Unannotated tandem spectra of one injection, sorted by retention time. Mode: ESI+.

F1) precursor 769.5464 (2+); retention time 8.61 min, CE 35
133.0855 : 100,
173.4626 : 52,
177.1117 : 50,
147.3532 : 20,
147.3643 : 19,
221.1380 : 19,
628.5988 : 18,
341.3422 : 15,
761.5359 : 13,
370.3541 : 12,
369.3524 : 12,
1300.9177 : 11,
960.5989 : 11,
610.5907 : 11,
1301.9305 : 10,
1093.6747 : 10,
267.1805 : 10,
761.0347 : 10,
147.3342 : 10,
147.3743 : 9,
1345.9606 : 9,
155.0988 : 9

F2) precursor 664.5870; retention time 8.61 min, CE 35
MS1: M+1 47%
552.3306 : 100,
496.2697 : 92,
608.3924 : 85,
440.2060 : 61,
384.1425 : 34,
439.2033 : 30,
328.0802 : 26,
383.1400 : 25,
327.0779 : 25,
495.2659 : 24,
359.9955 : 20,
373.2544 : 19,
107.1460 : 18,
227.2007 : 18,
274.8037 : 17,
286.9586 : 17,
133.0856 : 16

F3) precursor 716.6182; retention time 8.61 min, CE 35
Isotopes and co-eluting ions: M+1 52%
369.3548 : 100,
147.1176 : 11,
161.1334 : 10,
135.1175 : 7,
175.1491 : 6,
95.0859 : 6,
109.1017 : 6,
243.2122 : 4,
149.1333 : 4,
215.1808 : 4,
121.1017 : 3,
369.3134 : 3,
133.1019 : 3,
89.0601 : 3,
97.1016 : 3,
83.0859 : 3,
189.1648 : 3,
123.1174 : 3,
233.2275 : 3,
287.2753 : 2,
259.2438 : 2,
107.0860 : 2

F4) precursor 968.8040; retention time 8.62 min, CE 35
575.4987 : 100,
133.0859 : 98,
584.6840 : 74,
287.3169 : 67,
420.9987 : 64,
177.1121 : 63,
173.9536 : 55,
113.1161 : 46,
109.1007 : 39,
108.0869 : 38,
107.9774 : 35

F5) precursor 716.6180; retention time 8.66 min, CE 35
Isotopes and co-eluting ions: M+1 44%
369.3547 : 100,
147.1176 : 13,
161.1334 : 10,
135.1175 : 7,
109.1017 : 5,
95.0860 : 5,
175.1492 : 5,
89.0601 : 4,
243.2121 : 4,
133.0866 : 3,
149.1333 : 3,
369.3133 : 3,
133.1019 : 3,
215.1807 : 3,
121.1017 : 3,
259.2437 : 3,
257.2279 : 3,
189.1649 : 2,
233.2279 : 2,
273.2596 : 2,
203.1807 : 2,
229.1965 : 2

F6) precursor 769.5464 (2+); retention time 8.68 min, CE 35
133.0855 : 100,
173.4648 : 65,
177.1118 : 54,
173.4552 : 37,
221.1380 : 30,
761.0309 : 16,
199.1259 : 12,
761.5318 : 12,
1212.8773 : 11,
1344.9613 : 10,
341.3402 : 10,
1169.8552 : 9,
1256.8949 : 9,
309.1897 : 9,
370.3553 : 9,
380.9131 : 9,
1532.0072 : 8,
369.3521 : 8,
1180.7256 : 8,
134.0891 : 7,
529.3179 : 7,
268.1868 : 7

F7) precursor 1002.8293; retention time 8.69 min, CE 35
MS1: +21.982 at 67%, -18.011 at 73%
558.0939 : 100,
393.9541 : 96,
199.2175 : 81,
187.0922 : 77,
177.0869 : 76,
124.8733 : 64,
98.0021 : 49,
99.0044 : 46

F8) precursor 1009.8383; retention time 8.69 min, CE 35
133.0855 : 100,
436.4762 : 87,
662.8364 : 81,
272.9269 : 81,
472.6765 : 80,
220.1584 : 70,
213.1628 : 69,
139.0464 : 67,
116.0191 : 54

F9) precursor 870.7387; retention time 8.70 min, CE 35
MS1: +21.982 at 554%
799.7476 : 100,
853.7263 : 95,
276.9240 : 92,
291.0686 : 83,
494.6935 : 82,
214.9568 : 78,
334.9850 : 74,
175.9635 : 69,
144.8537 : 68,
240.1150 : 67,
148.8139 : 65,
135.8237 : 62,
126.0812 : 60,
121.1009 : 59,
127.0816 : 53,
109.1407 : 48,
109.1452 : 48,
110.1459 : 44

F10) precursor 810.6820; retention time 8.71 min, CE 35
509.4033 : 100,
184.0730 : 95,
578.5228 : 71,
577.5161 : 68,
751.5764 : 55,
508.3996 : 54,
560.1685 : 44,
218.8246 : 41,
548.4617 : 40,
137.9238 : 29,
121.1075 : 27

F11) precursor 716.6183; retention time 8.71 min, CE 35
369.3547 : 100,
89.0601 : 15,
133.0866 : 14,
147.1175 : 9,
161.1333 : 9,
503.3098 : 7,
135.1175 : 7,
241.2177 : 6,
109.1017 : 6,
175.1491 : 6,
95.0860 : 5,
177.1132 : 5,
243.2118 : 4,
233.2283 : 4,
85.1015 : 4,
149.1332 : 4,
103.0393 : 4,
133.1018 : 3,
215.1801 : 3,
87.0441 : 3,
259.2431 : 3,
123.1171 : 3

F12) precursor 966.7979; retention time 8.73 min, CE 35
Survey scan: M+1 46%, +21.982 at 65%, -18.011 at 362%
575.5012 : 100,
466.3695 : 66,
133.0854 : 52,
714.1118 : 49,
109.1009 : 43,
167.1900 : 43,
207.9471 : 42,
170.9352 : 39,
127.9898 : 34,
130.0773 : 32,
121.1012 : 31,
96.9312 : 28

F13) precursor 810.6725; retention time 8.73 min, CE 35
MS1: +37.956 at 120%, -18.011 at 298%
751.5782 : 100,
184.0731 : 80,
605.4485 : 67,
401.1566 : 66,
262.8998 : 65,
567.4440 : 62,
182.1411 : 61,
696.0148 : 60,
509.4041 : 58,
479.3774 : 56,
551.6306 : 56,
408.8194 : 55,
310.8578 : 54,
315.3311 : 54,
194.2443 : 52,
277.2597 : 52,
398.0891 : 51,
148.1112 : 40,
94.8929 : 37,
102.0523 : 33

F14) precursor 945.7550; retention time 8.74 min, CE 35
576.5054 : 100,
892.8761 : 89,
133.0854 : 89,
273.9462 : 84,
498.4974 : 82,
504.1981 : 80,
407.8805 : 77,
174.1572 : 76,
212.0410 : 74,
269.0595 : 73,
179.8212 : 72,
122.0355 : 70,
144.8877 : 64,
131.9831 : 56,
128.1314 : 56,
153.0981 : 56,
116.1360 : 55,
108.9773 : 52,
101.8757 : 49

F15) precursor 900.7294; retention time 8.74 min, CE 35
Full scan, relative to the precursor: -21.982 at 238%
611.4636 : 100,
216.0775 : 78,
547.4742 : 72,
323.7897 : 71,
229.0398 : 68,
208.9313 : 65,
211.2592 : 64,
170.0533 : 61,
93.0697 : 44

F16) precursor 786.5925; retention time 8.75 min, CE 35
184.0729 : 100,
786.5936 : 20,
223.0636 : 17,
359.0283 : 17,
588.5728 : 17,
355.0693 : 15,
236.2369 : 12,
299.0612 : 12,
606.5834 : 12,
429.0880 : 12,
225.0434 : 11,
311.2944 : 10,
285.0091 : 9,
185.0766 : 9,
688.9806 : 8,
478.4765 : 7,
772.4389 : 7,
416.8243 : 7,
432.1699 : 7,
144.9305 : 6,
160.8872 : 6,
89.0595 : 5

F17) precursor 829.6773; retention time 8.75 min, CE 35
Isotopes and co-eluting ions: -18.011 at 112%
184.0731 : 100,
502.3613 : 10,
124.9996 : 6,
501.3596 : 5,
332.8130 : 3,
191.7746 : 3,
273.7493 : 3,
191.8752 : 3,
185.1044 : 3,
174.1618 : 3,
140.8983 : 2,
108.0244 : 2

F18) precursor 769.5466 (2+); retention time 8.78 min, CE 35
133.0855 : 100,
177.1117 : 50,
173.4575 : 39,
147.3562 : 22,
221.1382 : 19,
341.3410 : 17,
147.3655 : 15,
309.1895 : 14,
173.4668 : 13,
385.3690 : 13,
1256.8956 : 11,
147.3759 : 9,
1092.6741 : 9,
160.1994 : 9,
462.2566 : 9,
960.5963 : 9,
243.1511 : 9,
147.3360 : 9,
818.7811 : 9,
675.3950 : 9,
131.0699 : 9,
147.3455 : 9

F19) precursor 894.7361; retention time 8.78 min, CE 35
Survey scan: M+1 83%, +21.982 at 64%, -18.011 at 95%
549.4865 : 100,
465.3587 : 55,
551.5012 : 47,
577.5165 : 46,
421.4413 : 45,
329.1170 : 44,
404.8930 : 41,
95.0853 : 41,
153.8312 : 35

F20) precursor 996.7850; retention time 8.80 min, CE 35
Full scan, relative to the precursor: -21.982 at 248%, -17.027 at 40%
601.5171 : 100,
575.5018 : 77,
918.4117 : 64,
619.5260 : 60,
337.2740 : 54,
543.6984 : 52,
307.1107 : 51,
198.2327 : 51,
350.7393 : 49,
135.1167 : 47,
133.0851 : 44,
147.1568 : 40,
101.9091 : 31

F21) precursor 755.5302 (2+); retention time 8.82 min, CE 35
173.4654 : 100,
757.5601 : 89,
173.4557 : 82,
460.9011 : 15,
857.2276 : 15,
748.5192 : 14,
243.5335 : 14,
843.7016 : 13,
642.8796 : 13,
400.3278 : 13,
305.6265 : 13,
145.0960 : 12,
150.4764 : 12,
197.3688 : 12,
145.4807 : 11,
168.2983 : 11,
136.5438 : 10,
162.1375 : 10,
134.0902 : 9

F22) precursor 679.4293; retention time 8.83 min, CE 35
511.2425 : 100,
455.1808 : 32,
399.1177 : 24,
567.3038 : 23,
343.0550 : 19,
623.3694 : 4,
198.8050 : 3,
133.0856 : 3,
141.0204 : 3

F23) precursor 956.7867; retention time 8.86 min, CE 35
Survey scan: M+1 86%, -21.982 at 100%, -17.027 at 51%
629.4749 : 100,
615.4949 : 80,
277.2163 : 66,
611.4656 : 54,
617.5087 : 53,
758.9503 : 42,
502.0300 : 39,
893.7195 : 38,
613.4833 : 38,
404.4478 : 37,
501.8832 : 37,
716.3485 : 36,
639.4955 : 36,
448.7143 : 36,
660.4140 : 36,
357.3362 : 33,
255.9319 : 33,
133.1004 : 33,
134.8459 : 29,
195.9999 : 29,
109.1009 : 27

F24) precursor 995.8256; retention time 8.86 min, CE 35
833.6616 : 100,
786.3834 : 33,
541.3262 : 32,
713.4863 : 32,
498.4711 : 31,
551.8615 : 29,
194.8170 : 28,
166.1977 : 28,
184.0905 : 28,
120.1473 : 18,
109.1004 : 17,
99.0853 : 15

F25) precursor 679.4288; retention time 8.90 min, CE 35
511.2422 : 100,
455.1798 : 38,
567.3038 : 33,
369.3517 : 25,
399.1173 : 24,
343.0547 : 20,
161.1325 : 7,
141.0237 : 5,
158.8997 : 5,
120.0025 : 5

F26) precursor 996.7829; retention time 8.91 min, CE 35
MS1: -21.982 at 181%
575.5026 : 100,
601.5153 : 99,
714.5275 : 98,
545.3821 : 87,
919.2511 : 84,
378.8354 : 82,
429.8118 : 76,
396.7569 : 75,
145.1012 : 75,
357.1841 : 74,
142.9093 : 73,
167.9292 : 71,
131.0842 : 53,
105.0246 : 48

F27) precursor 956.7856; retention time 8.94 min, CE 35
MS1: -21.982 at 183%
836.6671 : 100,
653.6032 : 53,
777.5944 : 47,
184.0728 : 38,
617.5104 : 30,
277.2161 : 29,
615.4988 : 28,
629.4732 : 27,
910.5884 : 22,
601.5173 : 20,
222.9364 : 15,
415.5041 : 14,
231.0070 : 13,
599.2039 : 13,
214.9571 : 13,
217.7737 : 12,
125.9260 : 11,
180.9257 : 11,
149.1321 : 10,
108.0749 : 10,
121.0162 : 9,
125.0789 : 9

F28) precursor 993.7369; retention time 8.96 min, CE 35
993.7349 : 100,
177.1115 : 10,
133.0855 : 9,
976.7189 : 8,
594.8203 : 6,
738.4633 : 6,
477.8335 : 6,
154.9804 : 6,
202.0646 : 5,
213.2727 : 5,
117.0904 : 5,
217.8752 : 4,
142.9735 : 4,
109.1409 : 4,
121.1119 : 3,
112.8393 : 3,
115.9327 : 3

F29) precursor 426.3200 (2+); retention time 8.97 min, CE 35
426.3189 : 100,
264.2678 : 20,
198.9673 : 20,
417.3137 : 14,
173.4571 : 12,
417.8151 : 10,
240.0298 : 8,
173.4659 : 8,
180.9567 : 7,
650.5524 : 6,
528.3102 : 5,
258.0409 : 5,
243.6349 : 4,
133.0855 : 4,
184.0732 : 3,
216.9775 : 3,
162.9458 : 3,
104.1068 : 3,
234.6302 : 3,
173.4502 : 2,
172.9515 : 2,
265.2704 : 2

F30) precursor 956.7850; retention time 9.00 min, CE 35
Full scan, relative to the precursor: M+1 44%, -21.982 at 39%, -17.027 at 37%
836.6661 : 100,
615.4957 : 75,
184.0733 : 73,
903.7388 : 64,
613.4840 : 53,
910.5899 : 52,
777.5956 : 49,
893.7316 : 47,
557.4720 : 41,
629.4783 : 39,
861.9741 : 39,
109.1008 : 39,
322.1056 : 38,
272.2234 : 37,
249.9618 : 37,
146.9818 : 36,
269.0827 : 35,
200.0377 : 34,
161.1639 : 34,
182.0726 : 33,
126.1120 : 31,
194.8996 : 30

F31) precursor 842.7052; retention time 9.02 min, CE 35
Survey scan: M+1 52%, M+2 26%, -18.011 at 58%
184.0728 : 100,
575.5035 : 32,
185.0762 : 28,
186.0773 : 18,
577.5140 : 16,
507.4040 : 13,
109.1008 : 10,
124.9993 : 10,
481.3908 : 10,
515.3747 : 10,
781.7625 : 10,
126.1584 : 6

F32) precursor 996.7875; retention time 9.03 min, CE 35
603.5352 : 100,
601.5168 : 97,
529.5431 : 55,
442.5084 : 43,
226.2502 : 42,
395.7701 : 41,
631.6702 : 41,
355.4371 : 40,
131.0851 : 39,
169.8207 : 39,
441.2032 : 39,
182.0000 : 36,
165.0798 : 34,
171.8061 : 33,
105.0697 : 28,
120.1176 : 27,
106.8913 : 27

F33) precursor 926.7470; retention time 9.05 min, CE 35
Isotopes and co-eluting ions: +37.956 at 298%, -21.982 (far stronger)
607.4894 : 100,
577.5167 : 98,
276.3399 : 95,
95.0852 : 92,
460.4015 : 88,
521.4555 : 87,
507.3988 : 87,
371.7979 : 83,
473.0723 : 83,
190.1207 : 82,
846.3622 : 82,
434.5082 : 81,
584.8912 : 80,
109.1007 : 76,
440.7105 : 75,
161.7956 : 67,
144.9521 : 63,
97.1009 : 50,
116.9282 : 50,
105.9752 : 47

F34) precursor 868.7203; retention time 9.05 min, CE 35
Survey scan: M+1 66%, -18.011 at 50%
810.6476 : 100,
497.7801 : 96,
288.9847 : 80,
545.5273 : 78,
560.0862 : 77,
652.6044 : 76,
260.7466 : 75,
300.8751 : 75,
291.7123 : 71,
195.2491 : 71,
151.8056 : 59,
134.9254 : 56,
116.9769 : 52,
100.9212 : 43,
102.9320 : 41

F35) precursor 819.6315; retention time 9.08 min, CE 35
819.6295 : 100,
658.5130 : 44,
741.5999 : 42,
787.6033 : 42,
487.3768 : 23,
184.0731 : 21,
759.6056 : 19,
671.5208 : 17,
742.6099 : 16,
461.3560 : 16,
253.0680 : 14,
784.6502 : 13,
599.5007 : 13,
801.6160 : 12,
488.1926 : 11,
198.2433 : 10,
533.5900 : 10,
261.7188 : 9,
545.3771 : 9,
185.8604 : 8,
266.9867 : 8,
224.9755 : 8

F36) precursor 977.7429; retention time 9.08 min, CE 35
977.7393 : 100,
695.4826 : 9,
616.4999 : 7,
632.5018 : 6,
602.5202 : 6,
601.5148 : 6,
604.5377 : 6,
614.4847 : 6,
618.5135 : 6,
617.5186 : 6,
362.8840 : 5,
189.8577 : 5,
631.2962 : 5,
510.5459 : 5,
112.1381 : 3,
104.8751 : 3,
109.1303 : 2

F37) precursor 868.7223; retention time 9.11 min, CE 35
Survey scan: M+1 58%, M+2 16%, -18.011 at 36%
670.5502 : 100,
699.5939 : 85,
444.1654 : 84,
227.8346 : 75,
175.8966 : 73,
223.9734 : 70,
239.1629 : 66,
137.1256 : 51

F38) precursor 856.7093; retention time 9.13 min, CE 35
497.3796 : 100,
796.6172 : 97,
565.4439 : 81,
290.2105 : 77,
610.8241 : 69,
281.3160 : 68,
523.3919 : 66,
95.0852 : 53,
150.8126 : 49,
96.9225 : 32

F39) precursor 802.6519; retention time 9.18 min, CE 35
184.0731 : 100,
185.0765 : 11,
503.3739 : 9,
124.9995 : 6,
339.2892 : 3,
165.0908 : 2,
603.5359 : 2

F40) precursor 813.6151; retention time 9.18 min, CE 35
184.0730 : 100,
813.6215 : 6,
124.9995 : 6

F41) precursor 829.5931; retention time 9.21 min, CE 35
184.0730 : 100,
264.2685 : 35,
185.0766 : 21,
766.6555 : 16,
604.6027 : 10,
186.0774 : 8,
124.9994 : 7,
282.2784 : 5,
586.5883 : 4,
547.3307 : 4,
271.2095 : 3,
288.9003 : 3,
299.8936 : 3,
98.9839 : 3,
224.8091 : 3,
109.1013 : 2,
171.1935 : 2,
141.0005 : 2

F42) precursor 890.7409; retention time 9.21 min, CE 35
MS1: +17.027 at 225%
273.1876 : 100,
823.6638 : 91,
600.5675 : 87,
746.0068 : 74,
361.6595 : 74,
879.5346 : 64,
281.0628 : 63,
499.2448 : 61,
226.2161 : 61,
219.1605 : 54,
133.1730 : 48,
128.1730 : 46,
116.0151 : 42,
126.0602 : 42,
112.0504 : 42,
100.1222 : 36,
93.1160 : 31

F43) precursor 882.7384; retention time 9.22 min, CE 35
577.5174 : 100,
290.2103 : 87,
95.0852 : 77,
591.4939 : 66,
524.8857 : 54,
268.7862 : 50,
237.8758 : 49,
794.2597 : 49,
414.0964 : 43,
272.7532 : 42,
194.8967 : 37,
188.1255 : 36,
104.0896 : 26,
91.9143 : 24

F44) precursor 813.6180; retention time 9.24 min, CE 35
184.0730 : 100,
813.6224 : 8,
124.9995 : 6,
89.0594 : 3,
133.0856 : 3

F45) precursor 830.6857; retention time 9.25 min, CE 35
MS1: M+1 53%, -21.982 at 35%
503.3727 : 100,
184.0728 : 36,
531.4037 : 34,
533.4189 : 21,
603.5333 : 19,
264.2681 : 18,
265.2717 : 17,
767.6567 : 16,
339.2891 : 15,
559.4351 : 13,
277.2155 : 12,
575.5024 : 11,
519.4408 : 11,
165.0903 : 10,
185.0762 : 9,
613.4761 : 8,
221.1533 : 8,
179.1425 : 8,
393.2996 : 7,
605.6040 : 7,
601.5208 : 5,
123.0802 : 5

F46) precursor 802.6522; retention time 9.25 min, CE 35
184.0730 : 100,
503.3728 : 45,
185.0764 : 12,
603.5331 : 9,
339.2893 : 8,
165.0908 : 7,
124.9996 : 6,
393.3000 : 4,
123.0801 : 2

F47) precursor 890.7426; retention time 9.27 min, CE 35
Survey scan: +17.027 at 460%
823.6646 : 100,
203.1800 : 63,
180.1027 : 51,
168.7978 : 49,
198.8134 : 48,
163.9919 : 47,
199.8848 : 46,
186.8359 : 45,
122.9552 : 43,
100.0481 : 41,
106.0082 : 36,
104.9047 : 33,
114.0310 : 32,
116.0004 : 32

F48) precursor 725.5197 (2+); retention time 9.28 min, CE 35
133.0856 : 100,
173.4576 : 67,
177.1115 : 40,
147.3602 : 34,
173.4667 : 25,
221.1380 : 24,
725.5212 : 24,
147.3691 : 19,
147.3401 : 17,
175.0963 : 16,
147.3495 : 16,
334.9319 : 14,
317.5595 : 13,
911.7321 : 13,
245.8617 : 12,
207.5469 : 11,
172.9412 : 11,
309.7312 : 11,
140.8122 : 11,
149.3243 : 10,
147.3803 : 10,
126.8939 : 9

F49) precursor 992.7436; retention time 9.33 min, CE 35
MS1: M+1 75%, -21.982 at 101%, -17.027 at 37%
603.5322 : 100,
577.5178 : 49,
339.2909 : 40,
662.6979 : 37,
976.7271 : 33,
687.9155 : 32,
198.1847 : 32,
270.3167 : 31,
234.8814 : 30,
481.0555 : 28,
189.2372 : 28,
138.0361 : 27,
120.0692 : 23,
98.0292 : 17

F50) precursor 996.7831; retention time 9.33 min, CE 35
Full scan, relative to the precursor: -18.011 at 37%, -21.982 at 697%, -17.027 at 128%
603.5334 : 100,
601.5186 : 51,
577.5135 : 28,
339.2901 : 28,
309.9060 : 24,
286.7842 : 24,
817.7066 : 23,
183.1171 : 22,
358.3758 : 21,
105.0696 : 19,
177.2235 : 18,
136.9246 : 17,
151.8882 : 17,
124.0098 : 13,
101.0117 : 12

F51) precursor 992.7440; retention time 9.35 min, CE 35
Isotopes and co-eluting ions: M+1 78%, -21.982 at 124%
603.5347 : 100,
109.1008 : 75,
603.4084 : 73,
908.9446 : 73,
956.1442 : 70,
697.7025 : 68,
349.1165 : 66,
464.0526 : 62,
482.1675 : 60,
133.0854 : 55,
157.0885 : 53,
132.9780 : 49,
143.1459 : 47,
109.0902 : 45,
103.0926 : 38

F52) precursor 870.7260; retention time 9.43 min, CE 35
870.7157 : 100,
607.3589 : 46,
321.8586 : 43,
633.0869 : 43,
283.1775 : 42,
295.0820 : 41,
235.7793 : 40,
322.8107 : 38,
178.0803 : 33,
124.8862 : 30,
152.1677 : 29,
95.0852 : 28,
113.8823 : 25,
101.9259 : 24,
91.0070 : 24,
97.0272 : 23

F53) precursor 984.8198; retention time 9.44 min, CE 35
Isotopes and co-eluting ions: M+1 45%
577.5175 : 100,
898.6790 : 78,
601.5197 : 49,
770.5971 : 46,
885.3229 : 40,
605.5449 : 38,
472.4649 : 37,
603.5322 : 37,
882.8224 : 35,
365.2558 : 34,
411.7782 : 33,
266.7752 : 32,
264.0508 : 30,
297.2621 : 30,
230.7343 : 29,
206.9945 : 28,
121.1487 : 22,
105.0697 : 21

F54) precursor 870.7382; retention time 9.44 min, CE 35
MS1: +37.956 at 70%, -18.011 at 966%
543.4049 : 100,
614.4823 : 94,
196.8511 : 92,
191.9601 : 91,
189.2198 : 85,
246.8515 : 84,
395.3898 : 84,
182.1270 : 78,
152.9564 : 76

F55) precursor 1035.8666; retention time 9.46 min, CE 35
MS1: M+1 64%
313.2296 : 100,
772.6158 : 92,
389.3503 : 81,
376.0806 : 74,
247.0802 : 72,
171.1634 : 65,
115.9381 : 64,
173.8455 : 56,
109.0252 : 55,
109.8999 : 54,
107.9571 : 47

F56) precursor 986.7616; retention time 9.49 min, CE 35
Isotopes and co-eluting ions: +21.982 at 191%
986.7608 : 100,
898.6798 : 13,
603.5341 : 10,
601.5212 : 9,
577.5175 : 8,
429.3985 : 6,
265.2519 : 5,
429.9441 : 5,
945.3035 : 5,
578.5106 : 5,
171.1759 : 5,
445.4766 : 4,
262.2972 : 4,
315.2556 : 4,
458.0156 : 4,
124.8460 : 4,
127.8497 : 3,
109.1006 : 3

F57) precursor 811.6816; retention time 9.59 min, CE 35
184.0729 : 100,
795.2979 : 39,
621.1022 : 34,
244.9721 : 32,
264.2679 : 28,
422.7012 : 28,
347.9145 : 26,
171.9885 : 26,
119.9513 : 22,
142.9604 : 22,
95.0850 : 16,
97.0584 : 15

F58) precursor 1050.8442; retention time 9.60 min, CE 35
733.4235 : 100,
698.3702 : 98,
931.4367 : 91,
341.9320 : 86,
378.3336 : 80,
191.9480 : 70,
201.7775 : 65

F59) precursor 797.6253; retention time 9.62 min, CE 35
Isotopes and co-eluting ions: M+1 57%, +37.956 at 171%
797.6251 : 100,
184.0728 : 30,
515.3698 : 5,
195.0988 : 4,
124.9996 : 3,
603.5358 : 2,
316.1603 : 2,
498.3880 : 2,
576.8204 : 2,
264.2683 : 2,
133.0855 : 2,
213.1120 : 2,
404.0029 : 2,
233.7779 : 2,
86.0963 : 1,
140.8450 : 1,
124.8396 : 1,
128.1604 : 1

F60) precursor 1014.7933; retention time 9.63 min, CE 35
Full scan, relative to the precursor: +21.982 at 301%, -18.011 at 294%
1014.7990 : 100,
575.5045 : 73,
603.5353 : 71,
601.5180 : 64,
250.3088 : 41,
339.2905 : 41,
655.6129 : 41,
412.1112 : 39,
857.4289 : 37,
352.6927 : 36,
301.2473 : 35,
256.9115 : 31,
177.8446 : 30,
108.8749 : 23,
108.1065 : 21

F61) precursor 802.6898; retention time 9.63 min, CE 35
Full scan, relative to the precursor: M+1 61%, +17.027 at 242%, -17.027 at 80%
184.0730 : 100,
124.9994 : 5,
185.0763 : 5,
647.7684 : 3,
411.4653 : 3,
283.2628 : 3,
791.1441 : 3,
448.0118 : 3,
250.2652 : 3,
231.1280 : 2,
167.0685 : 2

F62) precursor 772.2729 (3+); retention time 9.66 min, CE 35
239.0946 : 100,
221.0841 : 94,
369.1222 : 76,
295.1028 : 75,
225.0426 : 72,
299.0612 : 59,
281.0506 : 22,
173.4583 : 16,
167.0552 : 16,
313.1133 : 10,
755.5854 : 10,
355.0696 : 9,
227.0219 : 9,
772.2713 : 7,
443.1402 : 6,
285.0090 : 5,
173.4674 : 3,
359.0282 : 3,
283.0302 : 3,
223.0627 : 2

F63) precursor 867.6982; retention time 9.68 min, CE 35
867.6942 : 100,
838.6827 : 9,
184.0729 : 8,
837.6843 : 7,
779.6126 : 6,
778.6045 : 6,
576.4688 : 5,
574.4317 : 5,
421.6553 : 5,
587.4656 : 5,
381.6651 : 4,
268.0504 : 4,
338.6988 : 4,
584.3745 : 4,
152.9271 : 4,
95.0853 : 3,
105.1016 : 2

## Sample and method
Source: Homo sapiens
MS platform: Obitrap ID-X Tribrid
Sample: method: reversed-phase C18, positive ESI, lipidomics; time: 2-10 days (fresh, pre-placement); decomposition stage: Fresh; material: tibial bone; clinical group: deceased body donor
Data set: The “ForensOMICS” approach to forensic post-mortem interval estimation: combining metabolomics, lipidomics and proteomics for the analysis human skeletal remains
